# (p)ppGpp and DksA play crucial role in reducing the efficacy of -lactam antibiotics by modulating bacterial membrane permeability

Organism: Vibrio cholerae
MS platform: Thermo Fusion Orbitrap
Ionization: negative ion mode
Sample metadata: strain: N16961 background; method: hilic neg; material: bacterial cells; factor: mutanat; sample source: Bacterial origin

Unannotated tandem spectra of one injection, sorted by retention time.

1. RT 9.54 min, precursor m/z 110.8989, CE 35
#Product m/z, Relative
64.0725, 100
55.4156, 94
59.3247, 91
67.7099, 80
88.0179, 79

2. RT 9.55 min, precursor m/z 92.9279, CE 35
#Product m/z, Relative
65.0141, 100
59.0134, 85
65.9982, 71
64.0062, 47

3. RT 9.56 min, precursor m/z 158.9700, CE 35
#Product m/z, Relative
59.0135, 100
61.0176, 5
60.0168, 3
60.9927, 3
150.0073, 2

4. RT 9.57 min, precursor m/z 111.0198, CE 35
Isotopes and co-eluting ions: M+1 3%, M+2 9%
#Product m/z, Relative
111.0194, 100
95.8273, 44
62.7995, 43
87.5288, 43
77.6494, 42
81.3177, 41
68.5631, 40
62.3740, 39
80.1132, 37
58.7540, 36

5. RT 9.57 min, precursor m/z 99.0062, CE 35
#Product m/z, Relative
59.0134, 100
60.9926, 93
96.4646, 24
81.1731, 22

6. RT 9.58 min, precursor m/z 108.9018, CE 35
#Product m/z, Relative
79.4097, 100
52.8923, 90
76.9644, 88
84.8241, 86
55.3041, 83

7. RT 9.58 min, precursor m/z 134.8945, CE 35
#Product m/z, Relative
134.8939, 100
59.0134, 73
99.9252, 43
65.0858, 30
87.9668, 29
81.9073, 27

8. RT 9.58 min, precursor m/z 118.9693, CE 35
#Product m/z, Relative
59.0135, 100

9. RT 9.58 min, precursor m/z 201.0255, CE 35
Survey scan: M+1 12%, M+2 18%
#Product m/z, Relative
59.0135, 100
92.0475, 16
138.8703, 14
134.8444, 14

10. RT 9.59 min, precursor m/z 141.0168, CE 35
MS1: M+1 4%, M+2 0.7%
#Product m/z, Relative
59.0135, 100

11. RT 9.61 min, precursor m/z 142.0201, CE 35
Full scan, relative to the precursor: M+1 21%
#Product m/z, Relative
59.0135, 100
60.0168, 17
121.7064, 3
53.5861, 3
90.4387, 3
124.6835, 3
137.4081, 3

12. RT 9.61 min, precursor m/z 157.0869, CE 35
#Product m/z, Relative
59.0135, 100

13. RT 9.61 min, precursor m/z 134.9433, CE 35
#Product m/z, Relative
92.0251, 100
59.0133, 100
96.1041, 86
50.9398, 86
60.0251, 80
67.9578, 67
73.8837, 61

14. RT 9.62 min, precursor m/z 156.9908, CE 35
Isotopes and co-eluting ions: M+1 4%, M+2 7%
#Product m/z, Relative
59.0135, 100

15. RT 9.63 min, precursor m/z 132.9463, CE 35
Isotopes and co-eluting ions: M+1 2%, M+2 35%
#Product m/z, Relative
59.0136, 100
71.0133, 24
91.9148, 23
73.0579, 21

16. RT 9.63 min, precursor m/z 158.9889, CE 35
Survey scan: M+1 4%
#Product m/z, Relative
59.0135, 100
61.0176, 5
60.0167, 3
60.9928, 2

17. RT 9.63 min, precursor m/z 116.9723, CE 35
#Product m/z, Relative
59.0134, 100
73.0290, 78
99.9252, 49
55.8199, 34
71.2342, 30
79.5114, 29

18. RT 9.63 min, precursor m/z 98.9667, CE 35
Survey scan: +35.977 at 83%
#Product m/z, Relative
60.9928, 100
59.0135, 91
59.0149, 20
89.0416, 17
51.0651, 17

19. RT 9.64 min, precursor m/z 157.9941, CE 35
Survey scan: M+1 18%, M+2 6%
#Product m/z, Relative
59.0135, 100
60.0168, 32

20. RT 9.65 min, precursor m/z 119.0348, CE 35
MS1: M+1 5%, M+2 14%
#Product m/z, Relative
59.0135, 100

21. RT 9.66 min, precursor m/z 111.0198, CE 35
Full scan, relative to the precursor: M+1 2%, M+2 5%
#Product m/z, Relative
111.0195, 100
50.5652, 31
91.6506, 30
101.0454, 29
59.5307, 25
60.7141, 24

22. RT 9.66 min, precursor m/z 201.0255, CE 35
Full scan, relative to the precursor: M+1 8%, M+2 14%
#Product m/z, Relative
59.0134, 100
141.9216, 16
65.9222, 15
143.0662, 15
105.0266, 14
75.9623, 14

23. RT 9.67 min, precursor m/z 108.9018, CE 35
#Product m/z, Relative
83.6099, 100
78.4133, 97
76.7075, 97
61.1572, 95
95.2085, 89
95.3113, 85
94.6930, 83

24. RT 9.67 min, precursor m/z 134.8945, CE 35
#Product m/z, Relative
134.8941, 100
59.0135, 60
84.2310, 30
65.8231, 28
70.5550, 28
79.3043, 27
61.5399, 25

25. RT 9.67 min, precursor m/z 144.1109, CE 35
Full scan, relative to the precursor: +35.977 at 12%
#Product m/z, Relative
61.9879, 100
99.9253, 32
117.9678, 27
82.9711, 25

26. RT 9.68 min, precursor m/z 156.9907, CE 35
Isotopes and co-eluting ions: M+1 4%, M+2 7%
#Product m/z, Relative
59.0135, 100

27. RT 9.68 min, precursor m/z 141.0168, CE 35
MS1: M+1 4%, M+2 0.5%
#Product m/z, Relative
59.0135, 100

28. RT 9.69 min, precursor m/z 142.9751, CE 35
#Product m/z, Relative
59.0135, 100
80.9162, 6
61.0176, 3
54.0041, 2
84.0137, 2
60.0168, 2
83.9449, 2

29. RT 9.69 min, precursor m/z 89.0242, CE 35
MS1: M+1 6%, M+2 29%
#Product m/z, Relative
89.0239, 100
81.3700, 50
62.9937, 48
83.1357, 46
85.1655, 46
61.1021, 45
71.8515, 43
79.5809, 42
53.3809, 42
69.0262, 40

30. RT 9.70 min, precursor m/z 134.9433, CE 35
#Product m/z, Relative
59.0135, 100
59.0516, 49
132.0147, 48
57.0283, 47

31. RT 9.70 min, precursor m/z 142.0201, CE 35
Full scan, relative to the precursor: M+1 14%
#Product m/z, Relative
59.0135, 100
60.0168, 20
59.7213, 3
75.8697, 3
58.5031, 3
71.7746, 3
71.5127, 3
116.6314, 3

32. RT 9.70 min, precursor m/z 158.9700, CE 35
#Product m/z, Relative
59.0135, 100
61.0176, 5
60.0168, 3

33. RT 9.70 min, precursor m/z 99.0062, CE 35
#Product m/z, Relative
60.9926, 100
59.0133, 87
64.3854, 23
77.2361, 23
75.0339, 23
93.5599, 22
96.5264, 21
95.5841, 21
77.2388, 20

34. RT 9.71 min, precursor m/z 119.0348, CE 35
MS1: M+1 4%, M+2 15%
#Product m/z, Relative
59.0135, 100

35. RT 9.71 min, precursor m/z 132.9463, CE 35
#Product m/z, Relative
59.0135, 100
83.5869, 19
71.4499, 18
82.5685, 17
126.7963, 17
112.1534, 16
116.1678, 16
101.7681, 16
65.5720, 16
60.7901, 16
104.3854, 16

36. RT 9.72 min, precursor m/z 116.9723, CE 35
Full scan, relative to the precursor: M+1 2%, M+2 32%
#Product m/z, Relative
59.0133, 100
73.0291, 58
75.4952, 29
86.4340, 29
51.6850, 28
51.3511, 25

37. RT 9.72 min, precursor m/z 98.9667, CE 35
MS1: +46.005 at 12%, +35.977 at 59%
#Product m/z, Relative
59.0134, 100
60.9926, 84
59.0150, 35
69.9332, 19
77.0872, 19

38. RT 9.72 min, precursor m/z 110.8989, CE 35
#Product m/z, Relative
56.0174, 100
65.9383, 91
107.0156, 88

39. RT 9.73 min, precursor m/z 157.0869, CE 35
#Product m/z, Relative
59.0135, 100

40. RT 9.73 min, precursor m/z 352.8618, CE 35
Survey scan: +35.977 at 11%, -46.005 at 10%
#Product m/z, Relative
59.0134, 100
116.9717, 99
150.0023, 40
85.0161, 31
221.1538, 30
149.9836, 29

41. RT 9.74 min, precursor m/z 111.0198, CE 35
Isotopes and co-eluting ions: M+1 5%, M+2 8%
#Product m/z, Relative
111.0194, 100
84.1559, 47
74.8623, 40
82.7993, 35
58.6419, 34

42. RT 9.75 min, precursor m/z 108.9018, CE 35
#Product m/z, Relative
78.6068, 100
56.7610, 96
92.4166, 88
63.1705, 87
100.6542, 86
60.3053, 86
54.0000, 84
54.8437, 82
76.5894, 82
65.7354, 82
73.5511, 79

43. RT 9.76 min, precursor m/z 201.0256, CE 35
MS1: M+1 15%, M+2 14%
#Product m/z, Relative
59.0135, 100
187.9354, 17
93.8901, 15
67.9907, 14
186.8802, 14
80.9490, 13

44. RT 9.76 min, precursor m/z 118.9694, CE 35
#Product m/z, Relative
59.0135, 100

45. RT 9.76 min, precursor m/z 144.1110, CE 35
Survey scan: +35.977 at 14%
#Product m/z, Relative
61.9880, 100
70.9221, 45
63.8989, 42
53.9957, 41
118.8610, 39
144.1109, 39
109.0989, 36
112.8638, 35

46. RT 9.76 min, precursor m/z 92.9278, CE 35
#Product m/z, Relative
65.0140, 100
59.0134, 52
61.5366, 39
76.8733, 37
59.5213, 37
60.8807, 36
57.7702, 32

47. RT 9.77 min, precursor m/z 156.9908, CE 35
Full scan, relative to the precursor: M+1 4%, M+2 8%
#Product m/z, Relative
59.0135, 100

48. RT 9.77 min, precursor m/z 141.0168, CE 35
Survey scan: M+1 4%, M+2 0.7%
#Product m/z, Relative
59.0135, 100

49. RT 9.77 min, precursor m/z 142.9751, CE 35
#Product m/z, Relative
59.0135, 100
80.9164, 4
61.0176, 4
60.0166, 3
99.0060, 3

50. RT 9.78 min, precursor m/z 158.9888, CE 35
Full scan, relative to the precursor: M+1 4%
#Product m/z, Relative
59.0135, 100
61.0176, 5
60.0167, 3
60.9926, 2

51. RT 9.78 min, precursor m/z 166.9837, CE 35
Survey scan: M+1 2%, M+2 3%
#Product m/z, Relative
148.9725, 100
138.9519, 99
166.9832, 74
120.9412, 49
56.0762, 32
134.8810, 32
65.0348, 29

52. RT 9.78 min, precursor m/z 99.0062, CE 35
#Product m/z, Relative
60.9926, 100
59.0134, 76
69.9128, 23
77.7183, 22

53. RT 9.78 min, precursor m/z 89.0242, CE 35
#Product m/z, Relative
59.0135, 100
89.0240, 100
66.3644, 85
52.2227, 76
75.7729, 64

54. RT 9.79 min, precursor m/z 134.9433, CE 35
#Product m/z, Relative
59.0134, 100
63.0459, 52
121.8679, 49
85.0263, 45
65.9335, 44

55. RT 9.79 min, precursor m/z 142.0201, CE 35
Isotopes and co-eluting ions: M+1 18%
#Product m/z, Relative
59.0135, 100
60.0169, 21
100.4282, 4
81.3238, 4
128.5236, 4
123.1922, 3
57.2479, 3
55.8754, 3
140.5191, 3
57.4121, 3

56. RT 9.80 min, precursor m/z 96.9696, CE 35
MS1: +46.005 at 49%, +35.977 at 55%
#Product m/z, Relative
78.9587, 100
60.9928, 74
73.0134, 6

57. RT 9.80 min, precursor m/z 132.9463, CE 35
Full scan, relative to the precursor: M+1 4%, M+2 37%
#Product m/z, Relative
59.0135, 100
71.0135, 27
120.3963, 24
66.0504, 23
62.4227, 21
60.3217, 20
79.4413, 18

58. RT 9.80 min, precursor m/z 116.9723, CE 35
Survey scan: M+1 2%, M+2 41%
#Product m/z, Relative
59.0134, 100
73.0290, 76
98.8546, 42
55.0380, 34
91.0953, 30

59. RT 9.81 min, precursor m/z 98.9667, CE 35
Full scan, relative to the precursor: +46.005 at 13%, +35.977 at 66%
#Product m/z, Relative
60.9928, 100
59.0134, 61
73.9289, 19
60.0442, 19

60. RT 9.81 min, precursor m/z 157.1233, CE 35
#Product m/z, Relative
59.0135, 100

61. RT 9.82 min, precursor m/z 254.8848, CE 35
#Product m/z, Relative
59.0135, 100
156.9902, 5
83.9530, 3
62.9452, 3
249.7374, 3
182.9849, 3
121.9180, 3

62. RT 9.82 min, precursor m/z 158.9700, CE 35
#Product m/z, Relative
59.0135, 100
61.0176, 6
60.0167, 2

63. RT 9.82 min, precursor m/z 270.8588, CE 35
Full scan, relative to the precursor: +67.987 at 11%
#Product m/z, Relative
59.0134, 100
150.0100, 64
149.9911, 58
150.8935, 50
60.9898, 50
267.2784, 46

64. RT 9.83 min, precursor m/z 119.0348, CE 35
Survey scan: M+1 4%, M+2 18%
#Product m/z, Relative
59.0135, 100

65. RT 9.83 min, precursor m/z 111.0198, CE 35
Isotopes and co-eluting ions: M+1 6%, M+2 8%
#Product m/z, Relative
111.0193, 100
60.5034, 38
86.8468, 33
61.5985, 31
58.4074, 30
55.0693, 30
73.7862, 30

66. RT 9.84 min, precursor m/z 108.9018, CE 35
#Product m/z, Relative
92.1018, 100
51.4050, 99

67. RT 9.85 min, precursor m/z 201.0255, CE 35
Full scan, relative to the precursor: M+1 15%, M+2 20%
#Product m/z, Relative
59.0135, 100
173.5539, 56
185.6596, 18
88.5396, 17
107.7352, 17
91.0649, 16
78.7752, 16
71.1968, 16
137.3648, 15
131.1408, 15

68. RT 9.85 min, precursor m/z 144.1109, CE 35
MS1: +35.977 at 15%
#Product m/z, Relative
61.9879, 100
140.8407, 46
142.0106, 43

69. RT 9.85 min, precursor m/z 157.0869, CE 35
#Product m/z, Relative
59.0135, 100

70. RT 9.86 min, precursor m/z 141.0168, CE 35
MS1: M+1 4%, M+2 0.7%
#Product m/z, Relative
59.0135, 100

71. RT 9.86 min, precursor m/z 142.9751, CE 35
#Product m/z, Relative
59.0135, 100
60.0167, 7
99.0060, 4
80.9164, 3
94.1177, 3
126.1131, 3
138.1766, 2
82.9701, 2

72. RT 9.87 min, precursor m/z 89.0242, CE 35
#Product m/z, Relative
89.0239, 100
50.9831, 56
74.9271, 51
54.0309, 48

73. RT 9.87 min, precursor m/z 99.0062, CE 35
#Product m/z, Relative
60.9926, 100
59.0134, 75
68.9720, 25
51.0037, 23

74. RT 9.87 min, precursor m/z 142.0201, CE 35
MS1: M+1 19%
#Product m/z, Relative
59.0135, 100
60.0168, 20
109.9978, 4
63.0062, 3
110.8806, 3
